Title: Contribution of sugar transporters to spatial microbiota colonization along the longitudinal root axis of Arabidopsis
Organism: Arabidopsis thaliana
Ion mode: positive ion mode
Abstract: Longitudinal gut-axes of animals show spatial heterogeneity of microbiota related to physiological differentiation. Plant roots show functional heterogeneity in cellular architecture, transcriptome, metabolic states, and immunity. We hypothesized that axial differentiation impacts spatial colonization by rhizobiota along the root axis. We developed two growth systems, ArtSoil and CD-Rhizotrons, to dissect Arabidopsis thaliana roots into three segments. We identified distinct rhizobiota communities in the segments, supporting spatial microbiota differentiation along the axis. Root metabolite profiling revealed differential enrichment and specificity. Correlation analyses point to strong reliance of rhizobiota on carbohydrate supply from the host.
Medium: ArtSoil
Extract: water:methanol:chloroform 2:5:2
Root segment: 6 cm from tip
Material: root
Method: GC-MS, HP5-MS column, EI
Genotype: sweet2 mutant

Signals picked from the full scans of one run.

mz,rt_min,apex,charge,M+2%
294.1,9.90,2.5e3,1,-
115.0,9.90,2.4e3,-,-
321.1,9.90,1.7e3,-,-
186.0,9.90,1.6e3,-,-
158.0,9.90,1.4e3,-,-
141.1,9.90,3.1e3,-,-
191.0,9.90,2.7e3,-,-
146.0,9.90,2.5e3,-,-
159.0,9.90,1.7e3,-,-
174.0,9.90,1.5e3,-,-
160.0,9.90,1.4e3,-,-
98.1,9.90,4.7e3,-,-
72.1,9.90,4.6e3,-,-
172.0,9.90,1.8e3,-,-
99.1,9.91,7.6e3,-,-
70.1,9.91,6.9e3,-,-
83.1,9.91,6.0e3,-,-
84.1,9.91,5.2e3,-,-
97.0,9.91,5.0e3,-,-
113.1,9.91,4.7e3,-,-
198.2,9.91,4.0e3,-,-
126.1,9.91,3.9e3,-,-
112.1,9.91,3.3e3,-,-
154.1,9.91,3.2e3,-,-
96.1,9.91,2.5e3,-,-
173.0,9.91,2.2e3,-,-
155.1,9.91,2.2e3,-,-
140.1,9.91,2.0e3,-,-
82.0,9.91,2.0e3,-,-
228.1,9.91,7.1e3,1,-
89.0,9.91,5.0e3,-,-
157.0,9.91,3.8e3,-,-
169.1,9.91,1.5e3,-,-
229.0,9.91,1.5e3,-,-
111.0,9.91,1.3e3,-,-
171.0,9.91,2.6e3,-,-
268.0,9.92,1.4e3,-,-
142.1,9.93,3.3e3,-,-
174.0,9.94,1.9e3,-,-
228.0,9.96,1.9e3,-,-
128.0,9.96,2.5e3,-,-
96.0,9.97,2.4e3,-,-
181.1,9.98,2.9e3,-,-
156.0,9.98,2.9e3,-,-
153.0,9.98,2.5e3,-,-
184.0,9.98,2.2e3,-,-
114.0,9.98,1.5e3,-,-
68.1,9.98,1.4e3,-,-
337.1,9.98,3.4e3,1,-
284.0,9.98,2.0e3,-,-
238.0,9.98,1.9e3,-,-
171.0,9.98,1.5e3,-,-
261.0,9.99,3.3e3,1,24
206.0,9.99,1.4e3,-,-
149.0,9.99,1.0e4,1,-
191.0,9.99,7.0e3,-,-
261.1,9.99,2.8e3,1,28
158.0,9.99,2.5e3,-,-
248.9,9.99,2.4e3,1,-
265.0,9.99,2.4e3,-,-
208.0,9.99,2.0e3,-,-
192.0,9.99,1.7e3,-,-
193.0,9.99,1.7e3,-,-
188.9,9.99,1.5e3,-,-
269.9,9.99,1.3e3,1,-
443.1,9.99,9.6e3,1,-
133.0,9.99,4.5e3,-,-
205.0,9.99,3.7e3,-,-
445.1,9.99,3.6e3,1,13
339.0,9.99,3.0e3,1,29
323.0,9.99,2.5e3,1,-
157.0,9.99,1.6e3,-,-
254.1,10.00,3.6e3,-,-
250.9,10.00,2.5e3,-,-
255.0,10.00,1.3e3,-,-
192.9,10.00,1.3e3,-,-
239.0,10.00,5.1e3,1,11
146.1,10.01,4.0e3,-,-
85.0,10.02,2.3e3,-,-
95.0,10.03,2.7e3,-,-
114.1,10.03,9.9e3,-,-
128.1,10.03,7.2e3,-,-
143.1,10.03,6.2e3,-,-
117.0,10.03,4.3e3,-,-
115.0,10.03,2.6e3,-,-
104.0,10.03,1.4e3,-,-
113.0,10.03,1.3e3,-,-
111.1,10.03,6.7e3,-,-
103.0,10.03,4.8e3,-,-
71.1,10.03,3.1e3,-,-
303.1,10.03,2.4e3,-,-
219.1,10.03,2.2e3,-,-
185.1,10.03,1.6e3,-,-
169.0,10.03,1.5e3,-,-
174.1,10.04,1.7e3,-,-
243.1,10.05,2.0e3,-,-
100.0,10.05,2.0e3,-,-
213.0,10.05,1.6e3,1,-
139.0,10.05,2.3e3,-,-
283.1,10.05,1.9e3,1,-
